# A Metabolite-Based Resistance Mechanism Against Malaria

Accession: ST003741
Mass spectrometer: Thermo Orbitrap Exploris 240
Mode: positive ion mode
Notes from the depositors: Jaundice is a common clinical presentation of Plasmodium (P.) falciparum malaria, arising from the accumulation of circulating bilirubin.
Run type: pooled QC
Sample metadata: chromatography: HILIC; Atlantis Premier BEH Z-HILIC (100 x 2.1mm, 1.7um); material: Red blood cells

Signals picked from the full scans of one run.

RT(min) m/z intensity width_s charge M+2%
5.70 145.0986 4.0e5 4 1 -
5.70 274.1216 1.3e5 21 1 -
5.71 166.0835 3.3e5 18 - -
5.71 177.1311 2.8e5 8 - -
5.71 266.1084 8.1e4 23 - -
5.73 194.1172 2.8e5 9 - -
5.73 277.1043 1.6e5 23 - -
5.73 144.1087 1.5e5 8 - -
5.73 144.1258 1.2e5 6 - -
5.73 144.0916 9.7e4 11 - -
5.73 84.0806 8.8e4 19 - -
5.77 195.1225 3.9e5 22 - -
5.77 329.2065 2.0e5 8 1 -
5.77 190.1434 1.5e5 14 - -
5.77 374.3007 9.2e4 8 - -
5.79 189.0736 1.5e5 4 - -
5.80 178.0860 1.0e5 11 - -
5.82 276.1008 6.3e5 21 - -
5.82 360.1984 1.6e5 16 1 -
5.83 104.1068 1.4e5 47 - -
5.87 111.0915 4.9e5 10 - -
5.87 162.1234 3.4e5 6 - -
5.88 145.1051 6.0e5 5 - -
5.88 118.0832 4.7e5 6 - -
5.88 355.1202 2.1e5 19 1 -
5.88 164.1279 2.0e5 15 1 -
5.88 361.2189 1.5e5 18 1 -
5.90 261.1805 2.6e5 13 1 -
5.90 356.1150 1.3e5 18 - -
5.90 119.0874 9.4e4 6 - -
5.90 159.0914 8.2e4 12 - -
5.91 520.2505 1.1e5 11 1 -
5.91 455.2218 9.7e4 14 1 -
5.91 433.2398 8.0e4 13 - -
5.94 338.1430 5.6e5 18 1 -
5.94 184.1329 4.8e5 5 - -
5.94 263.2438 7.2e4 15 - -
5.99 508.0021 9.8e4 41 - -
6.00 146.0922 1.4e5 18 - -
6.02 184.9852 2.4e5 130 - -
6.04 140.0680 2.7e5 18 - -
6.04 257.1468 2.4e5 12 1 -
6.04 299.1346 2.4e5 15 1 -
6.04 273.1207 2.0e5 13 - -
6.05 346.2331 2.9e5 13 1 -
6.05 171.1489 2.4e5 66 - -
6.05 471.1957 9.9e4 14 - -
6.07 83.0602 2.2e5 36 - -
6.08 156.0718 4.3e5 4 - -
6.08 119.0829 4.0e5 18 - -
6.10 358.2331 2.2e5 13 1 -
6.13 72.0806 1.1e5 9 - -
6.13 118.1043 1.1e5 6 - -
6.13 120.0928 9.9e4 6 - -
6.13 305.2066 8.4e4 8 - -
6.14 150.1122 3.7e5 5 - -
6.14 79.0210 2.2e5 6 - -
6.16 120.0902 2.2e5 5 - -
6.16 118.0920 9.7e4 4 - -
6.17 188.1219 1.5e5 5 - -
6.19 60.0555 3.9e5 5 - -
6.19 138.0547 2.3e5 3 - -
6.20 383.1378 4.6e5 10 1 6
6.22 177.1312 5.6e5 6 - -
6.22 194.1172 3.8e5 30 - -
6.22 193.0201 1.6e5 9 - -
6.24 170.1173 2.2e5 6 1 -
6.25 60.0555 4.7e5 4 1 -
6.25 79.0210 2.1e5 7 - -
6.25 162.0759 9.6e4 10 - -
6.25 389.3118 9.6e4 10 1 -
6.25 155.0686 8.9e4 12 - -
6.27 133.0316 2.7e5 11 - -
6.27 190.1434 2.6e5 10 1 -
6.27 104.0526 1.5e5 9 - -
6.27 138.0484 1.2e5 11 - -
6.28 130.1588 3.1e5 41 - -
6.28 203.2227 2.5e5 13 - -
6.28 76.0391 1.4e5 90 - -
6.28 278.1165 1.1e5 12 - -
6.28 614.2710 8.5e4 12 - -
6.28 158.0677 8.4e4 12 - -
6.28 208.0999 8.3e4 9 - -
6.30 258.1268 9.7e4 9 - -
6.30 276.1550 9.1e4 23 - -
6.31 113.1071 2.7e5 41 - -
6.31 172.0942 7.9e4 11 - -
6.33 130.1588 3.2e5 3 - -
6.33 72.0806 1.7e5 12 - -
6.33 241.1458 9.5e4 19 - -
6.34 202.1435 9.5e4 18 - -
6.34 145.1334 8.0e4 15 - -
6.36 194.1172 4.2e5 11 - -
6.36 88.0755 2.2e5 45 - -
6.36 174.1123 1.3e5 11 - -
6.39 83.0602 2.1e5 18 - -
6.39 79.0210 1.9e5 4 - -
6.40 146.1122 1.5e5 6 - -
6.42 251.0693 4.3e5 13 1 5
6.43 147.1144 1.8e5 10 1 -
6.43 240.1802 1.2e5 31 - -
6.45 87.0439 1.0e5 11 - -
6.47 146.1140 2.8e5 11 - -
6.47 184.9852 2.5e5 11 - -
6.47 83.0602 2.0e5 5 - -
6.47 476.2496 1.3e5 8 1 -
6.47 146.1092 9.8e4 6 - -
6.47 146.1242 8.7e4 4 - -
6.47 146.1111 8.1e4 6 - -
6.48 146.1210 3.9e5 10 - -
6.48 146.1217 1.9e5 10 - -
6.48 188.1311 1.6e5 4 - -
6.48 214.1435 9.9e4 20 - -
6.48 188.1332 9.1e4 7 - -
6.50 223.0307 4.7e5 12 1 -
6.51 194.1172 4.6e5 9 - -
6.51 186.1122 3.9e5 6 - -
6.51 130.1588 3.2e5 14 - -
6.51 83.0602 2.1e5 33 - -
6.54 139.1228 2.4e5 33 - -
6.56 113.1071 3.2e5 9 - -
6.56 88.0755 2.4e5 11 - -
6.57 186.1121 5.4e5 7 1 -
6.57 115.0864 7.2e4 26 - -
6.59 144.1017 4.7e5 15 - -
6.59 241.1464 8.7e4 16 - -
6.62 130.1588 3.5e5 12 - -
6.62 113.1071 3.1e5 5 - -
6.65 232.1095 2.1e5 8 1 29
6.67 194.1172 5.4e5 10 - -
6.68 195.1225 3.5e5 85 - -
6.68 184.9852 2.6e5 15 - -
6.68 72.0806 2.3e5 21 - -
6.68 115.1228 1.9e5 43 - -
6.68 230.1131 1.4e5 12 - -
6.68 90.0911 1.3e5 92 - -
6.70 374.3007 1.2e5 41 - -
6.70 241.1479 1.0e5 18 - -
6.71 194.1172 4.5e5 7 - -
6.71 158.1173 9.1e4 11 - -
6.71 388.3164 7.7e4 38 - -
6.73 212.1060 1.3e5 14 - -
6.73 375.3210 9.5e4 21 1 -
6.74 242.1515 1.1e5 44 - -
6.76 278.1164 3.2e5 8 1 -
6.76 168.0686 2.3e5 31 1 -
6.77 130.1588 3.0e5 4 - -
6.77 175.1438 2.0e5 19 1 -
6.77 341.0116 9.3e4 6 - -
6.77 176.1327 9.3e4 8 - -
6.79 189.9874 1.3e5 6 - -
6.79 174.0134 1.1e5 7 - -
6.79 217.1543 7.6e4 8 - -
6.80 310.0617 8.0e4 12 - -
6.82 148.0966 1.3e5 12 - -
6.82 118.0828 7.3e4 10 - -
6.83 202.0529 3.7e5 10 1 -
6.83 116.0704 1.4e5 35 - -
6.87 276.1550 2.2e5 15 - -
6.87 84.0806 2.1e5 7 - -
6.87 160.0999 8.6e4 7 - -
6.88 146.1173 4.7e5 11 - -
6.88 104.0704 1.1e5 16 - -
6.88 160.0917 7.6e4 5 - -
6.88 182.1172 7.4e4 11 - -
6.90 131.0893 5.5e5 7 1 -
6.90 162.1122 3.0e5 6 - -
6.90 122.0994 1.3e5 10 - -
6.90 588.2111 8.1e4 16 1 -
6.90 261.0376 7.0e4 9 - -
6.91 185.9831 3.3e5 80 1 -
6.91 184.9852 2.6e5 10 - -
6.91 733.2544 8.8e4 10 1 -
6.91 220.0110 7.6e4 9 - -
6.93 194.1383 3.1e5 9 - -
6.93 118.0888 1.7e5 5 - -
6.93 230.1132 1.5e5 10 1 -
6.93 174.0499 1.2e5 7 - -
6.93 101.0595 1.1e5 6 - -
6.93 219.1448 9.3e4 9 - -
6.93 118.0895 9.3e4 4 - -
6.93 100.0755 8.7e4 11 - -
6.94 200.1213 8.9e4 15 - -
6.96 244.1110 6.0e5 15 1 4
6.97 160.0923 1.6e5 6 - -
6.97 160.0931 1.5e5 4 - -
6.97 70.0650 9.7e4 32 - -
6.97 161.0937 7.7e4 12 - -
6.99 132.1016 6.6e5 9 - -
6.99 88.0755 4.3e5 19 - -
6.99 204.1338 3.9e5 12 1 -
6.99 218.1496 3.9e5 13 - -
6.99 90.0547 1.7e5 43 - -
6.99 106.0860 1.2e5 21 - -
6.99 185.1280 9.5e4 4 - -
6.99 204.1033 7.9e4 8 - -
6.99 184.1329 7.1e4 11 - -
7.01 194.1172 4.5e5 16 - -
7.01 186.9807 1.4e5 94 - -
7.01 362.2280 8.0e4 6 - -
